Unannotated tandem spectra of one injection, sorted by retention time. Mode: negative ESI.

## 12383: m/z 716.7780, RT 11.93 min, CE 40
large, above 20% of base peak: 59.013 / 300.961 / 301.002 / 710.301
medium, 5-20%: 79.075 / 284.917 / 391.933 / 406.732 / 673.676

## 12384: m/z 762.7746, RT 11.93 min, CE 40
large, above 20% of base peak: 300.992 / 710.318
medium, 5-20%: 78.904 / 300.128

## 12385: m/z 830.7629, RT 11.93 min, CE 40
large, above 20% of base peak: 301.005 / 451.533 / 611.954 / 689.232

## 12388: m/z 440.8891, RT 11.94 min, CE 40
large, above 20% of base peak: 146.960 / 174.955 / 304.914
medium, 5-20%: 118.965
small, below 5%: 160.976 / 164.927 / 214.747 / 214.774 / 248.925 / 276.920 / 300.991 / 372.901

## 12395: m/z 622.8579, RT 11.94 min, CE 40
large, above 20% of base peak: 53.960 / 58.956 / 64.943 / 81.895 / 301.003 / 429.063 / 483.487

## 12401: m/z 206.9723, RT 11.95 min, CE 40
large, above 20% of base peak: 118.992 / 162.982 / 206.972
medium, 5-20%: 75.002 / 161.045
small, below 5%: 73.028 / 163.014 / 177.018 / 192.043

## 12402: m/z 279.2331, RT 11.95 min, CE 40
large, above 20% of base peak: 120.961 / 146.960 / 148.957 / 164.927 / 174.955 / 222.924 / 250.920 / 279.233
medium, 5-20%: 92.967 / 118.967 / 136.931 / 194.929
small, below 5%: 75.098 / 77.070 / 92.961 / 102.000 / 104.960 / 106.928 / 108.924 / 134.978 / 140.994 / 166.936 / 218.991

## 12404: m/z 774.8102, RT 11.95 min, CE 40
large, above 20% of base peak: 62.483 / 62.702 / 75.586 / 104.630 / 176.468 / 232.003 / 269.545 / 300.970 / 301.012

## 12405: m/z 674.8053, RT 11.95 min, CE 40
large, above 20% of base peak: 216.076 / 216.102 / 300.984
medium, 5-20%: 110.034 / 110.096 / 180.147 / 200.121 / 208.870 / 282.808 / 305.748 / 347.030 / 389.719 / 422.192 / 553.476

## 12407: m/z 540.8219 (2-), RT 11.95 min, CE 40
large, above 20% of base peak: 146.962 / 174.955 / 216.339 / 216.365 / 255.233 / 300.993 / 304.920 / 404.866 / 480.319
medium, 5-20%: 81.215 / 116.163 / 158.359 / 164.928 / 242.946 / 244.619 / 278.916 / 293.076 / 320.889 / 378.885

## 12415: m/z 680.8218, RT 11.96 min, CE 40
large, above 20% of base peak: 106.891 / 301.005 / 574.122 / 626.905

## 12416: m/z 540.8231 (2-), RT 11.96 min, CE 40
large, above 20% of base peak: 146.961 / 174.956 / 215.585 / 255.233 / 480.312
medium, 5-20%: 89.395 / 110.797 / 112.218 / 126.361 / 174.769 / 215.565 / 300.975 / 301.008 / 304.918 / 320.889 / 348.157 / 378.881 / 872.400

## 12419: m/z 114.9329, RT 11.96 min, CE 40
large, above 20% of base peak: 57.077 / 69.456 / 73.805 / 74.467 / 86.536

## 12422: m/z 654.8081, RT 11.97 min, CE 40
large, above 20% of base peak: 69.022 / 146.962 / 156.950 / 220.965 / 259.099 / 300.977 / 301.208 / 330.969 / 429.020 / 564.255

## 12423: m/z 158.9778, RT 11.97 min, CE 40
large, above 20% of base peak: 102.988 / 130.983
medium, 5-20%: 70.998 / 86.993 / 114.988 / 158.978
small, below 5%: 130.960 / 144.998

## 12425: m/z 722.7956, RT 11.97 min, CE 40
large, above 20% of base peak: 57.999 / 220.239 / 300.979 / 322.793 / 347.129 / 362.312 / 459.342 / 525.760

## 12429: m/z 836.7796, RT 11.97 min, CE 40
large, above 20% of base peak: 300.969 / 301.010 / 301.962 / 312.792 / 370.948 / 595.523

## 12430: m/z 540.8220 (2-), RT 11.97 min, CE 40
large, above 20% of base peak: 146.962 / 174.955 / 213.511 / 213.550 / 213.590 / 221.643 / 255.237 / 300.990 / 304.919 / 480.319
medium, 5-20%: 77.973 / 89.483 / 99.982 / 108.659 / 213.477 / 213.622 / 221.622 / 221.664 / 231.985 / 320.889 / 330.515 / 404.859 / 469.659 / 569.115 / 611.314 / 1079.390

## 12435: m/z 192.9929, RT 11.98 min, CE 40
large, above 20% of base peak: 105.013 / 149.003 / 192.993
medium, 5-20%: 61.023 / 90.932
small, below 5%: 102.948 / 124.983 / 125.000 / 134.036 / 146.922

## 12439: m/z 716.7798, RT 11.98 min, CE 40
large, above 20% of base peak: 79.094 / 117.126 / 158.918 / 187.791 / 206.849 / 300.973 / 301.016 / 497.050 / 520.446 / 710.239

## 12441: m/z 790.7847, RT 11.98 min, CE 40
large, above 20% of base peak: 290.851 / 300.939 / 301.004 / 710.306

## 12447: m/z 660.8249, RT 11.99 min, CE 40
large, above 20% of base peak: 214.804 / 300.988
medium, 5-20%: 162.172 / 397.780 / 476.465

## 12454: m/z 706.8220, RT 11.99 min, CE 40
large, above 20% of base peak: 214.130 / 214.156 / 301.012
medium, 5-20%: 64.021 / 130.085 / 159.062 / 159.990 / 257.004 / 300.972 / 374.015

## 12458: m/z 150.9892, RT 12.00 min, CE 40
large, above 20% of base peak: 63.002 / 106.992 / 122.951
medium, 5-20%: 108.936 / 136.016 / 136.931
small, below 5%: 59.013 / 71.013 / 89.023 / 92.026 / 94.956 / 94.992 / 95.012 / 101.023 / 106.956 / 107.029 / 107.049 / 108.021 / 108.979 / 123.044 / 132.904 / 136.975

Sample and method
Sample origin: Triticum aestivum
Mass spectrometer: Thermo Q Exactive HF-X Orbitrap
Strain: Zhengmai 7698
Method: negative polarity, C18
Material: grain
Extract: 80% methanol
Sample: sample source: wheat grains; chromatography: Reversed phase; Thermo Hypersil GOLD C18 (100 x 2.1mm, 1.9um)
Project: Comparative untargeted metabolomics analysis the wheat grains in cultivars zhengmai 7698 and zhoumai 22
